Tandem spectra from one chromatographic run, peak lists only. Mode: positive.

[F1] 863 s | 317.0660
VS > 50 %: 299.0504 / 271.0486. S 20–50 %: 255.0498 / 243.0527 / 227.0589 / 213.0456 / 182.0439 / 45.0438. M 5–20 %: 259.0792 / 210.1822 / 171.9972 / 119.0620 / 98.1052 / 93.0684.

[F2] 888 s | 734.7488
VS > 50 %: 734.7444 / 604.7951 / 474.8358 / 344.8728. M 5–20 %: 711.7047 / 690.9049.

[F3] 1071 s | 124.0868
VS > 50 %: 124.0843 / 83.0611. S 20–50 %: 68.0487. M 5–20 %: 70.0340 / 43.0283 / 42.0338.

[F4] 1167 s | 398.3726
VS > 50 %: 45.0450. M 5–20 %: 381.0842 / 380.2428 / 289.2919 / 165.0484 / 124.9908 / 123.0796 / 119.0893 / 101.0956 / 89.0583 / 67.0534 / 64.9779. W ≤ 5 %: 169.0886.

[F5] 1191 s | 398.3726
VS > 50 %: 45.0450. M 5–20 %: 185.1372 / 177.1595 / 123.1164 / 46.0664. W ≤ 5 %: 253.1432 / 229.1931 / 195.0788 / 115.0494.

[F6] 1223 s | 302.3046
VS > 50 %: 302.3033. M 5–20 %: 219.1747 / 200.0151 / 123.1158 / 112.0995 / 99.0784 / 70.0666 / 45.0337. W ≤ 5 %: 240.2656 / 112.9886 / 111.0448 / 98.1028 / 86.9097 / 73.0259.

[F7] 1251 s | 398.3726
VS > 50 %: 45.0456. S 20–50 %: 83.0839. M 5–20 %: 380.0144 / 336.3036 / 319.2917 / 310.3057 / 207.0938 / 123.1144 / 97.0998 / 95.0867 / 72.0419 / 69.0338 / 64.9762. W ≤ 5 %: 311.1392.

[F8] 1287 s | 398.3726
VS > 50 %: 45.0453. M 5–20 %: 352.3533 / 255.1232 / 233.1136 / 209.2229 / 170.9688 / 137.0582 / 121.0619 / 101.0980 / 97.0642 / 95.0848 / 89.0618 / 59.0607 / 43.0188.

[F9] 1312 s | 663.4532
VS > 50 %: 663.4487 / 607.3892. S 20–50 %: 608.3939 / 551.3264 / 495.2631. M 5–20 %: 383.1389 / 281.2845 / 277.0331 / 271.1192 / 195.1035 / 157.0847. W ≤ 5 %: 501.4129 / 293.1532.

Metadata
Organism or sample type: Homo sapiens
Mass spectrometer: 6545 Q-TOF LC/MS
Dose: 2 uL injection
Project: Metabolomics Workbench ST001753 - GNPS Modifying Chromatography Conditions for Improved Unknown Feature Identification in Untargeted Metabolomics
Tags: GNPS
Accession: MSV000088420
